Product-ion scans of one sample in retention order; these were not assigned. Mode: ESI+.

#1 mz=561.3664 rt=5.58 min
# S [20-100%]
561.371 / 372.266 / 234.129
# M [5-20%]
456.272 / 274.161 / 259.206 / 203.143 / 189.127 / 175.112 / 161.096 / 147.080 / 121.065 / 114.072

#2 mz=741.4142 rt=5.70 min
# S [20-100%]
741.413 / 358.255
# M [5-20%]
245.190 / 189.127 / 175.112 / 161.096
# W [0-5%]
357.258 / 234.129 / 147.080

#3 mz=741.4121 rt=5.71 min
# S [20-100%]
741.414 / 358.255
# M [5-20%]
245.190 / 234.129 / 189.127 / 175.112 / 161.096
# W [0-5%]
357.257 / 147.080

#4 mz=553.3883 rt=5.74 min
# S [20-100%]
364.284 / 161.096
# M [5-20%]
448.305 / 203.143 / 189.127 / 175.112
# W [0-5%]
259.205 / 147.080

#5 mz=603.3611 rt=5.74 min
# S [20-100%]
456.272 / 414.261
# M [5-20%]
332.258 / 175.112 / 161.096

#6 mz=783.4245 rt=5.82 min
# S [20-100%]
358.255
# M [5-20%]
783.423 / 245.190 / 189.127 / 175.112 / 161.096
# W [0-5%]
357.258 / 274.161 / 147.080

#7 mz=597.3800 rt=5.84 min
# S [20-100%]
434.290 / 408.275 / 161.096
# M [5-20%]
189.127 / 175.112 / 164.093 / 147.080

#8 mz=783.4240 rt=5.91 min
# S [20-100%]
358.255
# M [5-20%]
783.422 / 357.258 / 245.190 / 234.129 / 189.127 / 175.112 / 161.096 / 147.080

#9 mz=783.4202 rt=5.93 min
# S [20-100%]
358.255
# M [5-20%]
783.422 / 357.258 / 245.190 / 234.129 / 189.127 / 175.112 / 161.096 / 147.080

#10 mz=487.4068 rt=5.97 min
# S [20-100%]
487.407 / 358.255
# M [5-20%]
245.190 / 189.127 / 175.112 / 161.096

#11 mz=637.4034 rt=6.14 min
# S [20-100%]
448.305 / 175.112 / 161.096
# M [5-20%]
434.290 / 259.205 / 203.143 / 189.127 / 147.080 / 87.045
# W [0-5%]
105.070

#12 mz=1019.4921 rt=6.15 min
# S [20-100%]
358.255 / 161.096
# M [5-20%]
357.258 / 245.190 / 189.127 / 175.112 / 147.080
# W [0-5%]
1019.493 / 274.160

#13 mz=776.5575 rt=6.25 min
# S [20-100%]
776.556 / 358.255
# M [5-20%]
417.292 / 245.190 / 189.127 / 175.112 / 161.096
# W [0-5%]
359.259 / 357.259 / 304.227 / 274.160 / 147.081

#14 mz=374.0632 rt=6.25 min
# S [20-100%]
174.992 / 98.985
# M [5-20%]
329.005 / 252.997 / 251.000 / 176.989

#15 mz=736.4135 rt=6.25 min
# S [20-100%]
547.316 / 434.290 / 245.190 / 200.070 / 189.127 / 175.112 / 161.096 / 147.080
# M [5-20%]
418.237 / 203.142 / 201.074 / 156.044 / 149.024 / 105.070

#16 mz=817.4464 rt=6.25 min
# S [20-100%]
392.279 / 358.255 / 357.258 / 189.127 / 175.112 / 161.096
# M [5-20%]
670.359 / 245.190 / 203.144 / 147.080 / 87.044
# W [0-5%]
628.344 / 105.070 / 89.060

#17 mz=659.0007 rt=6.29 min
# S [20-100%]
98.984
# M [5-20%]
252.997 / 176.989 / 174.992
# W [0-5%]
254.994 / 251.000

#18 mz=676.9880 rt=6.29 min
# S [20-100%]
350.987 / 348.990 / 272.982 / 98.985
# M [5-20%]
274.979 / 174.992 / 139.015
# W [0-5%]
176.989

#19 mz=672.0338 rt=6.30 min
# S [20-100%]
251.000 / 174.992 / 98.985
# M [5-20%]
329.005 / 327.008 / 252.997 / 176.989

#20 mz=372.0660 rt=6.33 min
# S [20-100%]
174.992 / 98.985
# M [5-20%]
337.237 / 251.000 / 183.102 / 176.989
# W [0-5%]
327.008

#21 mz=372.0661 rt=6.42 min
# S [20-100%]
174.992 / 98.985
# M [5-20%]
337.237 / 327.008 / 251.000 / 183.102 / 176.989
# W [0-5%]
129.055

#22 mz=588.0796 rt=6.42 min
# S [20-100%]
215.023 / 139.015
# M [5-20%]
293.028 / 291.031 / 217.020 / 98.985
# W [0-5%]
543.021

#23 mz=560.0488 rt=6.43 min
# S [20-100%]
139.015
# M [5-20%]
217.020 / 215.023 / 98.984
# W [0-5%]
293.028 / 291.031

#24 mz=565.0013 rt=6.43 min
# S [20-100%]
565.003 / 488.995 / 412.987 / 410.991 / 376.248 / 348.253 / 334.982 / 240.964 / 161.096 / 160.997 / 139.015
# M [5-20%]
486.998 / 255.016 / 175.112

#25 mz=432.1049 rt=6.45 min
# S [20-100%]
252.997 / 174.992 / 98.985
# M [5-20%]
387.047 / 251.000 / 176.989 / 137.054 / 135.057
# W [0-5%]
87.092

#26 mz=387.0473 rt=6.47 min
# S [20-100%]
346.255 / 233.190 / 98.985
# M [5-20%]
252.997 / 220.114 / 176.989 / 174.992 / 163.112 / 149.096 / 135.057 / 114.072
# W [0-5%]
177.127

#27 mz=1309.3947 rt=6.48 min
# S [20-100%]
1309.392 / 601.188 / 365.121 / 347.110 / 193.050 / 149.023 / 129.052
# M [5-20%]
837.251 / 819.241 / 583.179 / 277.068 / 194.053 / 150.027 / 89.060

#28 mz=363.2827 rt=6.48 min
# S [20-100%]
346.255 / 233.190 / 149.096 / 114.072
# M [5-20%]
220.114 / 177.127 / 163.112
# W [0-5%]
234.193 / 135.080

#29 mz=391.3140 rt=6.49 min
# S [20-100%]
346.255 / 233.190 / 114.072
# M [5-20%]
220.114 / 177.127 / 163.112 / 149.096 / 98.985
# W [0-5%]
135.080

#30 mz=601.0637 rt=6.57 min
# S [20-100%]
139.015 / 98.985
# M [5-20%]
215.023
# W [0-5%]
217.020

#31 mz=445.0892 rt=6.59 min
# S [20-100%]
174.992 / 139.015 / 135.057 / 98.985
# M [5-20%]
252.997 / 215.023 / 176.989 / 137.054 / 79.013 / 77.016

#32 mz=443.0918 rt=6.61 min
# S [20-100%]
174.992 / 139.015 / 135.057 / 98.985
# M [5-20%]
251.000 / 215.024 / 193.099 / 77.016

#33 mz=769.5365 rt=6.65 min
# S [20-100%]
580.436 / 434.290 / 348.253 / 330.242 / 189.127 / 175.112 / 161.096
# M [5-20%]
245.190 / 147.080
# W [0-5%]
203.143 / 163.112

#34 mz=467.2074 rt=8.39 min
# S [20-100%]
467.205 / 355.080 / 311.090 / 198.965
# M [5-20%]
385.291 / 242.955
# W [0-5%]
387.300 / 150.027 / 85.102

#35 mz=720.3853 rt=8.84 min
# S [20-100%]
495.227 / 307.157 / 229.001 / 105.074 / 91.058
# M [5-20%]
467.195 / 411.186 / 295.158 / 257.032 / 255.053 / 239.058 / 214.985 / 147.120 / 133.105

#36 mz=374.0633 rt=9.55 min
# S [20-100%]
174.992 / 98.985
# M [5-20%]
329.006 / 306.374 / 252.997 / 176.989 / 90.977
# W [0-5%]
191.815 / 104.107

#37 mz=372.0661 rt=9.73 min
# S [20-100%]
251.000 / 174.992 / 98.985
# M [5-20%]
327.007 / 306.357 / 228.916 / 148.069 / 147.065 / 129.055 / 112.047 / 111.044 / 90.977
# W [0-5%]
101.060 / 77.057

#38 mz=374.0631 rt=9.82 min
# S [20-100%]
174.992 / 98.985
# M [5-20%]
329.004 / 306.360 / 252.997 / 176.989 / 90.977 / 80.903
# W [0-5%]
264.873 / 111.978

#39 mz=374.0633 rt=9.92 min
# S [20-100%]
174.992 / 98.985
# M [5-20%]
329.004 / 300.685 / 252.997 / 251.000 / 176.989 / 90.977
# W [0-5%]
331.035 / 89.914

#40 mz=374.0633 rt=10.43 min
# S [20-100%]
174.992 / 98.985
# M [5-20%]
329.006 / 306.366 / 284.161 / 252.998 / 251.000 / 176.989 / 128.129 / 90.977 / 87.018 / 76.050
# W [0-5%]
175.864 / 115.914

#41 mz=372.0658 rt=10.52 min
# S [20-100%]
174.992 / 98.985
# M [5-20%]
342.059 / 327.005 / 308.219 / 251.001 / 129.055

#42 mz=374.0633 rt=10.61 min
# S [20-100%]
174.992 / 98.985
# M [5-20%]
306.377 / 306.342 / 252.999 / 250.999 / 228.181 / 183.794 / 176.989 / 90.977

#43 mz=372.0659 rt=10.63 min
# S [20-100%]
174.992 / 98.985
# M [5-20%]
327.004 / 265.208 / 251.000 / 149.033 / 129.055 / 113.971 / 90.977

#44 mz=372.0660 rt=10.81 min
# S [20-100%]
174.992 / 98.985
# M [5-20%]
353.807 / 329.066 / 327.047 / 327.008 / 250.999 / 129.055 / 90.977 / 79.931

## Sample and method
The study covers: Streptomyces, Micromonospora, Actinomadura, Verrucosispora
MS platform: Q Exactive
Method: Q Exactive, C18, positive mode
Time: 7 days
Material: bacterial culture crude extract
Strain: PTE-002
Extract: ethyl acetate
Medium: medium A1
Data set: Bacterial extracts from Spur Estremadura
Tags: Spur Estremadura, Bacteria, Marine bacteria
MassIVE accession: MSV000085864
